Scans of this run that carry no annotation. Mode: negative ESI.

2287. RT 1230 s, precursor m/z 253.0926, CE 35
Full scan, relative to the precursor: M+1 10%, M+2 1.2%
mass: [135.1682,167.0413,169.0367,190.9395,207.1080,209.1289,235.1690,238.2734]
RelativeIntensity: [2,5,3,3,100,4,2,3]

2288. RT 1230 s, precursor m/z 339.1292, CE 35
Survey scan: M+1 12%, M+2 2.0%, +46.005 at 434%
mass: [100.9206,161.0766,207.0799,208.0471]
RelativeIntensity: [3,8,100,35]

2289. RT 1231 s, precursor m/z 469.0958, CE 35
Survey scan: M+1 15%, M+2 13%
mass: [276.7542,279.0049,307.3027,321.2328,339.1866,341.0995,348.4224,362.9541,364.9531,385.0764,393.1508,407.3885,422.8940,424.8340,451.1105]
RelativeIntensity: [3,7,3,2,37,2,2,3,8,93,5,5,100,4,10]

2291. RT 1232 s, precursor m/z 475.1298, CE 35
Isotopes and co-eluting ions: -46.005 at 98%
mass: [133.0830,134.1205,190.9606,195.0851,205.2117,237.2747,243.9748,295.1517,304.0160,312.9014,322.8761,331.0708,339.3540,340.2014,341.2726,345.3786,347.2852,353.1546,367.0935,368.8266,371.1588,383.1808,385.1535,386.9174,393.0553,395.0954,399.1437,403.2278,411.0309,413.0601,416.0764,429.3688,431.0528,457.0333,458.1711]
RelativeIntensity: [5,4,5,7,13,7,18,12,16,6,5,8,7,6,24,13,11,5,8,17,34,82,74,6,4,4,15,7,22,45,5,100,28,95,23]

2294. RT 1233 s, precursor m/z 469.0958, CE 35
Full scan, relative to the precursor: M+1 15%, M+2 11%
mass: [246.9958,285.2061,287.0796,333.1681,335.0541,339.2124,349.2372,365.2231,369.2114,383.2888,385.1081,395.2757,422.4867,423.1487,451.2305]
RelativeIntensity: [3,2,2,4,4,54,4,5,3,2,100,2,15,87,10]

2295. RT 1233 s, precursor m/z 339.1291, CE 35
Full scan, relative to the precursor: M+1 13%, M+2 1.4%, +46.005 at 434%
mass: [160.9852,162.0208,207.0605,208.0679,233.1618]
RelativeIntensity: [8,2,100,30,2]

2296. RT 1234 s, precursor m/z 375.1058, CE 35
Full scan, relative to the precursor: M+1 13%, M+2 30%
mass: [203.0324,271.0016,339.2238,357.1211]
RelativeIntensity: [9,3,100,2]

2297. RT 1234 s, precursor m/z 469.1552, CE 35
mass: [229.2770,247.1974,277.1528,322.2539,323.3228,339.1707,347.0469,352.9774,365.1179,385.0462,393.2630,423.0010,425.3176,451.2232]
RelativeIntensity: [2,2,5,2,2,67,3,3,4,100,3,80,5,6]

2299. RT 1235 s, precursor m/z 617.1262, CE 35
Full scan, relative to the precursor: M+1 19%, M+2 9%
mass: [213.1648,257.0707,274.1288,275.0917,291.1913,306.3357,307.1987,308.1523,309.1025,340.2158,341.1531,486.2377,487.2480,598.2205,599.1823]
RelativeIntensity: [4,12,5,38,5,2,15,12,100,8,35,7,27,4,18]

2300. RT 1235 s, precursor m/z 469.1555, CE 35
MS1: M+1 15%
mass: [241.1405,279.1681,339.2396,341.1755,365.0204,385.0092,407.4032,422.8979,424.9849,451.2008]
RelativeIntensity: [3,2,80,2,7,100,5,93,5,10]

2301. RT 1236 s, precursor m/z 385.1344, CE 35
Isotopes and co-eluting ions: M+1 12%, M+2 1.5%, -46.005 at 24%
mass: [153.0750,225.0872,339.2769,340.3591,341.1789]
RelativeIntensity: [3,3,6,25,100]

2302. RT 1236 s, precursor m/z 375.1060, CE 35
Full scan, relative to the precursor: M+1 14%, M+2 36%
mass: [203.0733,339.1883,356.9456]
RelativeIntensity: [5,100,3]

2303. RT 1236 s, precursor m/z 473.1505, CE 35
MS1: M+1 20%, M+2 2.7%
mass: [202.7937,217.0361,309.3637,341.0993,345.2521,353.0940,355.1029,370.9117,383.0793,384.3687,385.0798,385.8375,387.1852,391.2321,395.3609,397.1725,410.9845,414.8833,429.1673,430.9040,439.0728,446.8921,455.3110,457.0916]
RelativeIntensity: [7,8,11,14,19,22,16,10,69,7,30,17,5,7,9,9,10,7,69,26,18,8,4,100]

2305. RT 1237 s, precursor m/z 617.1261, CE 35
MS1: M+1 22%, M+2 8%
mass: [213.1566,257.1539,274.0933,275.0907,291.1400,305.9819,307.0854,308.1110,309.1179,340.0674,341.0306,486.2225,487.2251,598.4022,599.2460]
RelativeIntensity: [4,14,3,35,4,2,15,11,100,5,44,8,36,7,13]

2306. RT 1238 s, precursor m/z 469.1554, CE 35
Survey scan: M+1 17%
mass: [263.0069,276.9588,339.2525,364.9500,381.2056,383.3034,385.0882,423.0706,424.4513,425.1544]
RelativeIntensity: [2,3,52,2,2,3,100,69,4,5]

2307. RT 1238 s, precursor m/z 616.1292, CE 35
mass: [180.0167,181.0710,212.1555,256.1562,257.0223,274.1482,275.1649,290.1711,290.9883,306.1608,307.1448,308.1440,309.1274,339.9751,341.1780,468.2472,486.1042,487.1356,528.1922,597.3026,598.1968]
RelativeIntensity: [2,6,6,15,11,38,39,6,5,11,24,93,100,49,37,3,57,12,5,9,36]

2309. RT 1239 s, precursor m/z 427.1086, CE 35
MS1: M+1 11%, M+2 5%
mass: [339.1906,341.2302,381.1815,383.1659]
RelativeIntensity: [6,3,3,100]

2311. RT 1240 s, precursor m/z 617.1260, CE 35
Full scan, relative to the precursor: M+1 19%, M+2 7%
mass: [181.0689,213.0526,257.0800,274.3177,275.1246,291.1790,306.0568,307.2128,308.2844,309.1459,340.1482,341.0797,486.1172,487.2371,598.1422,599.1878]
RelativeIntensity: [3,3,14,8,34,6,3,17,15,100,6,42,8,32,6,15]

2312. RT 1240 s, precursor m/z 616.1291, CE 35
mass: [181.0387,212.1419,256.1683,257.1899,273.1005,274.1599,275.1412,290.1345,291.1665,306.1516,307.2241,308.1741,309.1746,340.0038,341.0913,486.1103,487.1575,528.2414,571.2645,597.3871,598.2727]
RelativeIntensity: [3,2,12,12,3,40,30,3,5,17,23,100,90,41,35,52,6,2,2,9,23]

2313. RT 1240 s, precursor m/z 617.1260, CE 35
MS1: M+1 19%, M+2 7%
mass: [181.0892,213.0861,257.0769,275.0753,276.1720,290.9989,307.1342,308.3244,309.1177,310.2076,341.0146,342.0712,487.1265,488.2783,599.2299,600.1762]
RelativeIntensity: [3,3,14,45,4,3,13,9,100,14,44,10,40,11,19,5]

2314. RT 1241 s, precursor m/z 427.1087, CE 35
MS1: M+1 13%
mass: [339.2140,341.2581,381.2219,383.1485,409.2451]
RelativeIntensity: [6,3,5,100,2]

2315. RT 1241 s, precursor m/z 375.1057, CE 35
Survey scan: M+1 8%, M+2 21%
mass: [339.2727,357.1842]
RelativeIntensity: [100,3]

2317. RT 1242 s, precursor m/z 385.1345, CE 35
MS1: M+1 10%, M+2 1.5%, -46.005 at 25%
mass: [339.1549]
RelativeIntensity: [100]

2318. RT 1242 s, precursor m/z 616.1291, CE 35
mass: [181.1251,212.1038,212.9468,256.2219,257.1320,272.9543,274.1028,275.1711,290.0792,291.1816,306.0516,307.0096,308.0602,309.1054,339.9544,341.1603,468.2620,485.1965,486.1364,487.2347,598.1538]
RelativeIntensity: [5,3,3,15,14,2,43,41,5,4,10,15,100,99,42,37,2,5,52,6,43]

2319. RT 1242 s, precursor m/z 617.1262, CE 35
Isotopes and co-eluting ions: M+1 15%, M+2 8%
mass: [181.0563,213.1941,257.0456,258.0897,275.0691,276.0847,291.0927,307.2169,309.1243,310.1826,341.0493,342.0855,487.1398,488.1974,599.1379,600.1531]
RelativeIntensity: [3,3,14,2,39,5,5,14,100,14,42,7,39,10,19,5]

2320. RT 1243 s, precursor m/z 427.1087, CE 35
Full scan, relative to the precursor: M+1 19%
mass: [339.2562,341.1474,342.2509,381.2084,383.1079,409.2703]
RelativeIntensity: [8,4,2,6,100,3]

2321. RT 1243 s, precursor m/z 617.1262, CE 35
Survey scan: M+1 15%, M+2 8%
mass: [181.0001,213.0965,256.1190,257.0810,258.1837,275.0854,276.1838,277.1788,291.1310,292.1818,293.2335,307.1187,308.1835,309.1393,310.1583,311.1354,341.0602,342.1110,343.0433,429.4067,471.1807,487.1172,488.2363,489.2720,587.2518,600.0701,601.2208]
RelativeIntensity: [5,4,2,16,5,55,17,6,5,3,3,11,25,100,55,55,19,27,42,3,3,6,37,25,3,28,21]

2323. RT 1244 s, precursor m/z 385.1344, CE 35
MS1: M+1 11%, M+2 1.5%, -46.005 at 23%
mass: [339.1885]
RelativeIntensity: [100]

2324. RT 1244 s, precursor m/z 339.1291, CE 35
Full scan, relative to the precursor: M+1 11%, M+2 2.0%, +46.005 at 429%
mass: [161.0359,207.0253,233.1191]
RelativeIntensity: [9,100,3]

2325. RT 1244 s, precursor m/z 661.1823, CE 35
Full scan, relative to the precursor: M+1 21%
mass: [403.1977,411.2568,435.3369,453.2000,471.2665,495.3403,513.2745,535.1874,549.3157,567.2063,585.3229,601.3652,611.3454,619.3849,629.3268,641.2833,643.3264]
RelativeIntensity: [2,5,2,7,84,5,17,2,2,13,40,9,4,9,100,2,30]

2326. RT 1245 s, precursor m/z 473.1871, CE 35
mass: [133.0760,155.0462,207.0621,219.0062,220.8547,240.9633,259.2194,277.2841,294.9713,310.9789,337.3789,340.1296,341.2411,342.3041,343.0851,355.3802,369.2097,375.3075,383.1380,386.4276,387.0923,389.2219,394.9221,401.1559,409.9751,425.0628,427.0913,428.8618,437.2833,440.8568,455.3768]
RelativeIntensity: [100,18,5,6,28,3,15,12,15,11,5,24,73,4,4,19,13,9,85,9,13,3,7,5,13,5,73,12,11,26,72]

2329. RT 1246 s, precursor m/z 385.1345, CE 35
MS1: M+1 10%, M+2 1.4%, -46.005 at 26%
mass: [339.1494]
RelativeIntensity: [100]

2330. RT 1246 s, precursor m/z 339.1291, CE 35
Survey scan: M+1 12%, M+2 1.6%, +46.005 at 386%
mass: [100.9848,160.9898,207.0711,233.0866]
RelativeIntensity: [2,7,100,3]

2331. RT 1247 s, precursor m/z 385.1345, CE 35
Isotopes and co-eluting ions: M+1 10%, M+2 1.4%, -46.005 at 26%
mass: [339.2860,340.1604]
RelativeIntensity: [13,100]

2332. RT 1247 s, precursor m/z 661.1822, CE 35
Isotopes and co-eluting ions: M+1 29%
mass: [321.1855,381.1349,393.2727,411.2612,435.3333,453.2697,471.2710,495.1685,513.2983,525.2305,535.2281,567.2767,585.3239,587.3972,601.2426,619.3429,629.3089,641.1994,643.2947]
RelativeIntensity: [2,2,2,5,2,7,72,5,23,2,3,10,43,2,9,10,100,2,32]

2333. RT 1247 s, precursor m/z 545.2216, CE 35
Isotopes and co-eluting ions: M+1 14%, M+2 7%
mass: [187.1084,191.0657,205.0222,297.1849,305.3076,332.9850,351.1315,411.2492,413.2294,419.2384,423.1349,431.0676,442.4937,457.3915,460.0768,461.1129,485.0093,499.3680,501.0279,503.2480,526.7404]
RelativeIntensity: [4,4,100,22,28,43,72,14,30,27,28,38,19,15,9,13,28,13,23,10,21]

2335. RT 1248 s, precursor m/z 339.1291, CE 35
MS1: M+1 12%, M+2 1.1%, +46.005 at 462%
mass: [113.0227,161.0674,207.0698,233.0726]
RelativeIntensity: [2,8,100,2]

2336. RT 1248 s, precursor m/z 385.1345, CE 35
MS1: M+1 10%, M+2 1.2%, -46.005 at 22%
mass: [339.2194,340.2319]
RelativeIntensity: [8,100]

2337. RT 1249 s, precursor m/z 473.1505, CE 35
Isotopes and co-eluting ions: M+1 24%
mass: [133.0160,202.8763,237.1010,242.9705,251.2751,280.9199,293.2302,307.1882,327.3431,339.1865,340.1077,341.3547,343.0562,358.3384,365.9363,383.4039,384.9688,386.2017,387.1894,388.2751,389.0494,395.1396,399.4782,412.4369,413.1034,415.9427,424.6577,426.1635,427.2173,427.8487,429.4055,434.8145,437.1113,452.9796,455.1428]
RelativeIntensity: [51,3,13,5,11,4,4,4,4,18,5,8,17,10,7,100,8,6,36,4,16,9,2,11,7,2,2,7,41,3,5,2,4,20,40]

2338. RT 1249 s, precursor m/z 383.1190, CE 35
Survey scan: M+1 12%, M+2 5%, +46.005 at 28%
mass: [112.9885,129.0315,137.0902,138.9439,156.9793,160.9668,172.9666,174.9966,193.1710,207.0536,247.0598,251.1715,265.1394,303.2317,307.2837,321.0151,323.2545,337.0743,341.1243,347.1798,365.2104]
RelativeIntensity: [59,6,2,3,19,15,6,37,2,84,3,6,9,3,3,30,79,2,12,9,100]

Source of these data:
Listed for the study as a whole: Petroselinum crispum, blank sample
Instrument: LTQ-FT (Thermo Fisher Scientific)
This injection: tissue: shoot; cultivar: Paramount; organism: Petroselinum crispum; treatment: cultivation shelf grown, 15N labeled
Data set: LC-MS analysis of parsley
